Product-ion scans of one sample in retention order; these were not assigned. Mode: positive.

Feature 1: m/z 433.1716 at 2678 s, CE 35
(271.1088 999)
(415.3614 80)
(185.0749 52)
(414.7091 44)
(167.1115 27)
(139.0780 26)
(328.9492 21)
(373.2596 21)

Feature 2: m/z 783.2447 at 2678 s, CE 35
(651.2326 999)
(271.0869 966)
(433.2288 277)
(765.1733 221)
(519.0956 166)
(403.2788 160)
(565.3580 153)
(535.2538 134)
(764.1648 108)
(719.7477 107)
(653.3521 90)
(621.3488 58)
(614.1824 56)
(750.9198 55)

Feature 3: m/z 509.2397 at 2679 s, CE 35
(491.1385 999)
(347.3088 747)
(261.0472 503)
(455.4052 368)
(436.2089 327)
(311.1598 257)
(477.1926 255)
(445.2933 242)
(439.1564 238)
(426.2997 232)
(321.3431 222)
(479.4076 209)
(421.7230 195)
(433.7122 194)

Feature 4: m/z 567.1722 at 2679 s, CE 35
(405.1553 999)
(549.3494 573)
(406.1530 414)
(213.0906 279)
(531.3170 242)
(435.2568 215)
(483.6672 185)
(315.2144 182)
(273.1768 175)
(550.2564 139)
(558.6252 119)
(369.0186 111)
(476.3056 100)
(404.3642 96)

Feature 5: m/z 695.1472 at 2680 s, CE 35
(271.0730 999)
(519.1694 224)
(609.1458 221)
(272.0591 125)
(610.2195 63)
(520.1585 55)
(677.1677 50)
(651.1860 42)
(475.2220 23)
(433.1279 23)
(501.2738 21)

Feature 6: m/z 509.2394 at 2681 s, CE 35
(491.0889 999)
(347.2563 548)
(443.8393 392)
(463.2049 320)
(301.0792 275)
(465.1498 224)
(481.3332 203)
(500.5402 203)
(387.6500 184)
(436.1742 175)
(435.2267 165)
(433.1967 155)
(336.3080 146)
(399.0967 145)

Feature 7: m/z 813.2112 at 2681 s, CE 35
(519.1835 999)
(651.1867 689)
(271.1122 341)
(520.2073 217)
(652.2766 177)
(272.1783 50)
(433.0929 48)

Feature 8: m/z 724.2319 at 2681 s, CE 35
(461.0147 999)
(479.0755 590)
(443.0497 471)
(425.0309 219)
(339.1021 207)
(357.0898 165)
(230.9232 155)
(211.0778 154)
(459.0088 112)
(441.1736 107)
(273.0875 87)
(478.4713 80)
(319.1959 77)
(212.9360 69)

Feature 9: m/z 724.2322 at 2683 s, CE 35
(461.0490 999)
(479.0428 706)
(443.1304 445)
(211.1206 228)
(339.0976 221)
(425.1413 177)
(356.9897 158)
(319.2291 138)
(213.0473 128)
(230.9120 123)
(497.0141 99)
(273.0794 88)
(459.1061 69)
(440.9147 65)

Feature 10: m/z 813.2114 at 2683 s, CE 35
(519.2288 999)
(651.1548 722)
(271.1912 368)
(433.1204 43)
(565.1550 26)

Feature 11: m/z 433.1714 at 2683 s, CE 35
(271.0963 999)
(415.2920 454)
(397.3093 175)
(167.0820 152)
(184.9905 112)
(277.0627 97)
(138.9943 95)
(373.0226 76)
(329.1889 66)
(231.0591 64)
(172.9480 64)
(387.0632 58)
(259.1085 55)
(351.1456 52)

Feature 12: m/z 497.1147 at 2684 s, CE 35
(479.1790 999)
(453.4336 568)
(367.3965 226)
(335.3128 207)
(434.5090 182)
(432.3372 144)
(442.9838 139)
(395.0403 122)
(488.3106 116)
(375.2480 110)
(361.2235 98)
(363.3606 98)
(461.0347 98)
(474.3812 98)

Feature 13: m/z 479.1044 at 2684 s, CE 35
(461.0025 999)
(317.2076 683)
(349.2668 233)
(443.1475 227)
(469.9881 181)
(285.0950 175)
(417.3321 160)
(418.3560 124)
(309.3517 117)
(293.2386 109)
(321.1520 109)
(363.2533 102)
(440.7625 102)
(469.3542 88)

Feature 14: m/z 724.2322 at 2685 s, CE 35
(461.1003 999)
(479.0433 681)
(443.1775 410)
(339.0744 210)
(425.0720 178)
(357.1269 170)
(211.1279 150)
(231.0092 132)
(273.1521 116)
(319.2009 109)
(213.0135 96)
(459.0340 91)
(496.9710 82)
(441.0988 76)

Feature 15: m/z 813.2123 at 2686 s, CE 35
(519.2417 999)
(651.1339 729)
(271.1060 383)
(433.2114 51)
(565.2289 22)

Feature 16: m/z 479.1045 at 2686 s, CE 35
(461.2080 999)
(443.1580 126)
(458.7119 109)
(306.9043 103)
(303.2546 82)
(371.7319 81)
(347.3708 70)
(470.4709 59)
(284.7269 55)
(419.0912 52)
(317.1487 52)
(460.1872 47)
(441.3098 45)
(404.7800 44)

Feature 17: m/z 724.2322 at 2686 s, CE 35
(461.0464 999)
(479.0858 627)
(443.0214 436)
(339.1096 214)
(357.1142 183)
(425.1166 162)
(211.1073 145)
(230.9777 114)
(496.8889 110)
(273.0952 105)
(319.1163 92)
(212.9443 88)
(441.0574 80)
(459.2777 75)

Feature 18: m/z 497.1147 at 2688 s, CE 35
(479.0190 999)
(461.1930 304)
(487.1718 107)
(335.1915 104)
(375.4138 91)
(315.2402 76)
(425.2105 71)
(432.2943 69)
(434.7619 69)
(428.1233 63)
(468.6650 63)
(416.7994 60)
(311.1472 56)
(349.1993 54)

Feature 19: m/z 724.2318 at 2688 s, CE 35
(461.0886 999)
(478.9807 749)
(443.0396 425)
(339.0972 219)
(357.0244 179)
(425.2556 160)
(211.1347 154)
(273.1203 113)
(319.1931 111)
(231.0245 106)
(497.0677 94)
(212.9854 91)
(459.1107 84)
(441.0677 67)

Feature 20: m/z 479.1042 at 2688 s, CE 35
(461.1761 999)
(443.1712 339)
(469.8104 117)
(317.2546 86)
(433.1579 77)
(470.4598 60)
(424.1623 59)
(419.4556 53)
(407.7260 51)
(181.1619 51)
(357.1568 51)
(462.0912 48)
(273.1836 39)
(303.1814 36)

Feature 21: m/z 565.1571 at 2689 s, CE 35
(433.0842 999)
(271.0795 217)
(403.2531 49)

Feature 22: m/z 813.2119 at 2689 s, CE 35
(519.1574 999)
(651.1882 699)
(271.1485 405)
(433.1943 66)
(565.1031 22)
(403.2629 20)

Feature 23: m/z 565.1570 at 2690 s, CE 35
(433.0796 999)
(271.0986 216)
(403.2693 51)

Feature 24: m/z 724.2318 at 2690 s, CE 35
(461.0485 999)
(478.9718 778)
(443.0427 429)
(339.0122 219)
(357.0706 178)
(425.1953 151)
(211.0414 140)
(496.9706 135)
(230.9189 123)
(319.1902 109)
(273.0237 106)
(212.9769 90)
(441.0115 70)
(321.0762 67)

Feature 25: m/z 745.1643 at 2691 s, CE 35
(701.2147 999)
(657.2451 457)
(659.2029 227)
(497.2116 218)
(453.1248 74)
(727.3890 39)
(615.2875 30)
(639.0884 20)

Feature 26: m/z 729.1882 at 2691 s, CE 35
(685.2474 999)
(641.3172 448)
(643.3484 445)
(481.2444 435)
(437.3273 226)
(711.2218 75)
(599.2980 34)

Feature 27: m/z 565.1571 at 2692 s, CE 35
(433.1049 999)
(271.1446 212)
(403.2164 54)

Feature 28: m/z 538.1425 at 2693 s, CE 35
(290.0688 999)
(272.1088 393)
(452.1891 165)
(494.2101 151)
(246.0516 139)
(168.0625 120)
(228.0528 98)
(186.1193 71)
(374.2041 55)
(520.3226 43)
(203.9789 32)
(519.6114 30)
(230.1356 26)
(168.9906 24)

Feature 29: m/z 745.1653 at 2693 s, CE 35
(701.2355 999)
(657.3420 415)
(497.2213 247)
(659.3116 220)
(453.2021 66)
(727.2943 45)
(615.2578 33)
(513.1706 24)
(656.7376 21)

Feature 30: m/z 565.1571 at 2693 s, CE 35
(433.1210 999)
(271.1205 170)
(403.2183 57)
(434.1340 45)

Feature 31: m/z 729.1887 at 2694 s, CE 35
(685.2296 999)
(481.2158 450)
(643.3513 432)
(641.3178 410)
(437.3226 221)
(711.4085 64)
(599.3712 32)

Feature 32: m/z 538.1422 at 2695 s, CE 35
(290.1003 999)
(272.0593 420)
(452.2420 171)
(494.2471 149)
(246.1077 131)
(168.0532 121)
(228.0800 110)
(186.0871 55)
(374.1533 41)
(520.1462 35)
(230.1201 28)
(168.9805 22)

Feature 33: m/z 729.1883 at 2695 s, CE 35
(685.2769 999)
(481.2074 430)
(641.2973 406)
(643.3702 376)
(437.2402 228)
(711.3128 66)
(599.3591 22)

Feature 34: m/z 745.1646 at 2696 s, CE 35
(701.2380 999)
(657.3239 427)
(497.1647 243)
(659.2834 219)
(453.2602 61)
(727.2731 41)
(615.2787 36)
(513.1184 21)

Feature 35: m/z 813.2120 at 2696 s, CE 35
(519.2434 999)
(651.1694 726)
(271.0757 308)
(652.2690 214)
(520.2358 188)
(795.1608 67)
(272.0632 47)
(429.5074 36)
(683.3730 33)
(664.2463 31)
(424.1556 31)
(313.2108 30)
(764.0279 24)
(795.9907 20)

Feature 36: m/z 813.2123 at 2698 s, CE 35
(519.2401 999)
(651.2160 847)
(271.1270 369)
(520.2596 186)
(652.2039 127)
(433.2781 70)
(533.9962 64)
(681.2890 59)
(795.3649 50)
(356.3284 42)
(680.6251 40)
(736.2962 30)
(272.2548 26)
(442.3375 24)

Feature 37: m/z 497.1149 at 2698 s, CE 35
(488.7801 999)
(480.9257 865)
(479.8600 750)
(452.9740 469)
(481.7510 442)
(435.0627 337)
(368.2853 290)
(383.6795 273)
(489.3893 260)
(428.8674 228)
(401.8424 227)
(432.2069 217)
(454.2423 200)
(339.2599 197)

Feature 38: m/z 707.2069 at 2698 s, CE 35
(689.1221 999)
(663.3375 479)
(688.1251 388)
(575.1877 375)
(697.3627 310)
(500.4760 227)
(248.9894 216)
(559.0517 209)
(626.3411 207)
(577.6537 200)
(433.2809 177)
(277.0738 163)
(275.8974 149)
(524.8085 142)

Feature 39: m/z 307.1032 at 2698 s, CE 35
(205.0507 999)
(289.0926 939)
(126.9360 545)
(292.1896 495)
(187.0848 323)
(271.1518 168)
(144.9706 140)
(162.9715 129)
(261.2242 57)
(279.0308 56)
(235.1231 49)
(262.9590 43)
(276.1717 42)
(293.1812 42)

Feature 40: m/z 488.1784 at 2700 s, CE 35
(469.5300 999)
(383.4541 870)
(470.4312 823)
(355.3257 500)
(465.8783 345)
(335.1951 304)
(356.1903 276)
(451.3954 275)
(475.3832 272)
(287.0623 237)
(341.0057 236)
(235.0741 206)
(202.0375 183)
(444.3409 125)

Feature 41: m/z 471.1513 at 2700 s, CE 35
(453.2331 999)
(435.4113 96)
(321.3563 75)
(463.0022 71)
(421.9022 59)
(369.2366 56)
(309.2318 56)
(399.3012 55)
(277.3366 55)
(462.0127 52)
(341.1380 52)
(379.2117 47)
(317.3188 40)
(188.8458 36)

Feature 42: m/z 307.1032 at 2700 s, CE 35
(288.9813 999)
(204.9904 976)
(126.9463 574)
(292.1003 478)
(187.0947 371)
(271.1041 310)
(162.9392 175)
(144.8925 143)
(108.9592 73)
(279.1807 60)
(146.9351 52)
(245.1165 41)
(285.9816 37)
(243.0589 36)

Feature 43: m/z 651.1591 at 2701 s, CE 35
(271.1619 999)
(519.2050 661)
(433.1539 75)
(565.1891 71)
(475.2282 35)

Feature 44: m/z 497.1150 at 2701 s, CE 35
(481.3873 999)
(479.0237 540)
(488.8051 387)
(479.7242 294)
(439.3773 242)
(394.2610 218)
(466.3453 186)
(367.0064 152)
(389.0866 151)
(393.0613 129)
(462.1999 115)
(463.3047 114)
(241.1420 95)
(365.2133 87)

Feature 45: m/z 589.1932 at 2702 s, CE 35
(559.2133 999)
(323.1959 400)
(541.2028 313)
(311.2519 310)
(523.1797 185)
(505.2331 142)
(571.2426 114)
(335.2653 89)
(419.2358 82)
(341.1068 71)
(401.1061 67)
(325.1532 62)
(365.2598 45)
(347.2656 41)

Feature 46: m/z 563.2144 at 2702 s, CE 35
(355.2108 999)
(517.1250 157)
(545.1283 152)
(544.0953 99)
(527.3578 77)
(554.1299 71)
(223.0666 59)
(498.0554 48)
(337.1108 46)
(431.1985 45)
(201.0991 43)
(501.4678 42)
(205.2383 42)
(525.9629 39)

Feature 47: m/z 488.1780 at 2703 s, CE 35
(470.4344 999)
(469.3056 862)
(439.1925 150)
(307.2202 149)
(383.3214 147)
(355.4156 135)
(451.1695 126)
(450.4543 112)
(413.9971 108)
(334.1046 90)
(370.2742 90)
(462.1030 81)
(428.3691 76)
(471.4586 76)

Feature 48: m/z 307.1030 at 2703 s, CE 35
(288.9559 999)
(205.0035 696)
(292.1963 500)
(126.9736 411)
(187.0027 331)
(270.9527 278)
(144.9924 154)
(162.8787 144)
(293.0621 57)
(235.1906 57)
(279.1205 47)
(260.9801 44)
(124.9752 42)
(148.9678 39)

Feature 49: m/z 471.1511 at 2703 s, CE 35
(453.4243 999)
(309.2583 114)
(409.4694 94)
(223.2250 76)
(305.0750 75)
(333.2724 56)
(189.0408 56)
(380.7718 46)
(367.3405 42)
(347.2828 42)
(344.7937 42)
(290.8841 42)
(277.2949 38)
(448.0334 38)

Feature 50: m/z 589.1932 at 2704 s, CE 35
(559.1751 999)
(323.2236 373)
(311.2140 322)
(541.1772 197)
(523.2387 175)
(505.1957 104)
(401.1850 83)
(571.3433 67)
(347.2070 65)
(377.2734 52)
(417.2371 52)
(335.1774 52)
(419.2460 44)
(341.1221 44)

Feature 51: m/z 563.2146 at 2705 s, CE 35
(355.1870 999)
(545.3746 139)
(517.2197 104)
(337.1188 99)
(401.2313 95)
(201.1484 74)
(433.1855 64)
(489.3404 49)
(400.1865 36)
(431.4094 32)
(522.8722 28)
(530.8885 26)
(383.1909 25)
(417.3992 23)

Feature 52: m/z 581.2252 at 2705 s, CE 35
(287.1674 999)
(449.1985 820)
(563.1967 718)
(355.1769 579)
(337.1934 452)
(372.9298 288)
(271.0954 255)
(549.3378 218)
(571.7617 210)
(550.4393 196)
(527.2553 188)
(534.9782 175)
(339.3218 159)
(267.1677 152)

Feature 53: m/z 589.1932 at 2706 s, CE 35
(559.1702 999)
(560.2181 704)
(323.2021 519)
(541.2187 339)
(311.1424 268)
(324.2368 213)
(571.1941 167)
(523.1245 159)
(542.2425 152)
(524.2114 139)
(312.2453 136)
(341.1186 108)
(505.2698 90)
(419.2803 86)

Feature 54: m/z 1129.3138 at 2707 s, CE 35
(953.3251 999)
(851.9799 999)
(475.4368 847)
(999.5400 618)

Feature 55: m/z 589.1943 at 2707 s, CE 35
(559.1863 999)
(323.2106 460)
(311.2204 294)
(523.2081 246)
(541.2267 241)
(505.2880 140)
(335.2885 100)
(401.2253 95)
(347.2021 76)
(377.2089 68)
(340.9865 65)
(365.1913 64)
(419.2877 52)
(291.2570 47)

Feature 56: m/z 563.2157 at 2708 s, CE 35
(355.2460 999)
(545.4713 914)
(359.1626 397)
(534.5414 369)
(337.2392 341)
(205.0570 312)
(527.3476 285)
(518.3792 232)

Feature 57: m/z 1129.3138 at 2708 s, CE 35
(1093.2690 999)
(906.3452 772)
(868.5040 765)
(776.8965 560)
(564.9905 388)

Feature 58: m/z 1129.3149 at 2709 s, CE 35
(587.6492 999)
(1057.9558 634)

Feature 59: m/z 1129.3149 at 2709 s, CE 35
(1000.8024 999)
(613.3149 702)
(999.4993 508)
(521.5602 504)
(981.6437 466)
(1111.5646 465)

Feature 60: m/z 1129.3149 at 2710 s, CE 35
(1069.1913 999)

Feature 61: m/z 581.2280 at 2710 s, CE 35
(287.0568 999)
(563.2974 414)
(449.2081 374)
(271.1635 324)
(373.0911 273)
(537.1687 226)
(571.7244 141)
(337.0966 110)
(517.3839 104)
(533.3932 94)
(555.8049 77)
(535.0743 69)
(325.1865 69)
(562.1346 65)

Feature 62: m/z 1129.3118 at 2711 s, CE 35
(718.4022 999)

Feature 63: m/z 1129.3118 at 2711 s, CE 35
(782.7745 999)
(967.3810 553)
(612.1360 552)
(817.9020 509)
(637.2877 372)

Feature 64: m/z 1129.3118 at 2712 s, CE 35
(1112.5365 999)
(1053.8387 362)
(983.5430 276)
(999.6018 230)
(1044.3552 230)

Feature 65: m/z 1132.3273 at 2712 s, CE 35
(786.1035 999)

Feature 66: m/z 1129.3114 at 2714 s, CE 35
(1030.8904 999)
(1049.5878 781)
(663.5914 780)
(851.9497 779)

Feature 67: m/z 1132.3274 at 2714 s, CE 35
(1132.4458 999)

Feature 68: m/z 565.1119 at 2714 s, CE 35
(271.0905 999)
(433.1176 421)
(403.1843 32)

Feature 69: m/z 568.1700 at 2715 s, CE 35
(272.1369 999)
(271.1396 844)
(436.1950 767)
(273.1291 762)
(435.1823 566)
(274.0729 444)
(434.1564 269)
(433.0741 93)
(406.2957 85)
(405.2407 66)
(404.2424 33)
(403.3068 21)

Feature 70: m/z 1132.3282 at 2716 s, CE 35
(1024.6970 999)

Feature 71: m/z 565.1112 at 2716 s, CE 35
(271.1016 999)
(433.1179 430)
(403.1879 33)

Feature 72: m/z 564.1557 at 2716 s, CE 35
(271.1877 999)

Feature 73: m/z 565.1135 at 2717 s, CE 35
(271.0957 999)
(433.0855 438)
(403.2215 31)

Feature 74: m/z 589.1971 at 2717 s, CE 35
(559.2106 999)
(427.3104 691)
(311.1782 635)
(560.3875 609)
(323.2201 550)
(541.3843 522)
(523.5746 458)
(571.3977 430)
(409.3356 350)
(547.0134 350)
(503.3951 347)
(505.2740 331)
(545.4724 331)
(325.2429 304)

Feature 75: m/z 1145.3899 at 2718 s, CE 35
(1044.5042 999)
(919.1302 453)

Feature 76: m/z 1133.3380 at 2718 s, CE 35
(971.3882 999)
(1115.1185 736)
(699.4595 736)

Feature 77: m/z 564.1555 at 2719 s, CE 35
(201.1138 999)

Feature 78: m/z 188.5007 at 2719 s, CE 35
(169.9983 999)
(141.9945 572)
(147.0710 329)
(109.2735 102)
(146.2733 94)
(84.9391 79)
(127.0178 79)
(171.2378 72)
(160.0086 65)
(76.7989 64)
(174.1218 49)

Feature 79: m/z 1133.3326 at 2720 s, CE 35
(1033.1790 999)
(985.5460 952)
(821.5909 838)
(785.1586 653)
(767.0325 633)
(805.2872 591)
(745.7756 551)
(1096.4550 386)

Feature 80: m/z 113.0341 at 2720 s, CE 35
(94.9430 999)
(95.9415 441)
(91.8769 184)
(84.9438 166)
(71.0228 149)

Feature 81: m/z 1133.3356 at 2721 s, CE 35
(791.6365 999)
(1089.2146 996)
(1115.5771 755)
(748.3622 694)
(1027.4626 570)

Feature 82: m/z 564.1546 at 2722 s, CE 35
(293.2963 999)
(545.8820 608)
(271.0078 491)

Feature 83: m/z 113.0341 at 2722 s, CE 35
(94.8112 999)
(96.0615 785)
(83.0403 285)

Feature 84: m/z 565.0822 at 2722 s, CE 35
(271.1322 999)
(433.1215 442)
(403.2451 33)

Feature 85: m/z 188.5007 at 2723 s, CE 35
(142.0020 999)
(170.1640 981)
(147.0480 732)
(146.4443 435)
(171.1612 367)
(144.9967 315)
(128.1365 249)
(144.1254 213)
(174.1899 213)
(160.8322 172)
(167.9625 134)
(76.9256 122)

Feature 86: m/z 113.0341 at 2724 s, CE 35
(94.9920 999)
(92.3344 527)
(101.3091 344)
(70.9142 309)
(84.9928 304)
(57.1016 264)

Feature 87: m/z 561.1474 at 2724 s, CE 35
(339.3143 999)
(517.3186 824)

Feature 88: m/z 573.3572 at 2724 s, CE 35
(555.3337 999)
(417.3384 704)
(470.0568 531)
(529.3236 319)
(411.0510 297)
(272.0855 280)
(353.1618 280)
(527.4672 280)
(407.4628 261)
(441.4020 258)
(423.1978 207)
(547.8625 207)
(499.3812 188)

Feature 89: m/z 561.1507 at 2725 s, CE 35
(474.5041 999)
(475.4329 880)
(349.1883 876)
(545.4890 827)
(429.3227 816)
(543.3641 815)
(313.1880 754)
(251.1273 752)
(542.2776 694)
(355.1273 693)
(525.1752 632)
(385.3121 508)
(495.1702 448)
(461.3574 387)

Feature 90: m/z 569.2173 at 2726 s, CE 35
(272.0783 999)
(273.1032 804)
(436.1326 695)
(271.0427 583)
(274.1654 567)
(435.1158 433)
(437.1896 407)
(275.1678 211)
(434.2801 183)
(551.4695 149)
(433.1841 54)
(407.2743 51)
(404.2435 49)
(405.2112 49)

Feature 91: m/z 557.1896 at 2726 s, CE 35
(453.2826 999)
(539.5355 609)
(286.2443 533)
(233.2938 487)
(426.0762 400)
(512.4865 400)

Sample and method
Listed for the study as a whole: Petroselinum crispum, blank sample
MS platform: LTQ-FT (Thermo Fisher Scientific)
Sample: tissue: root; cultivar: Paramount; treatment: cultivation shelf grown, 15N labeled; organism: Petroselinum crispum
Data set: LC-MS analysis of parsley
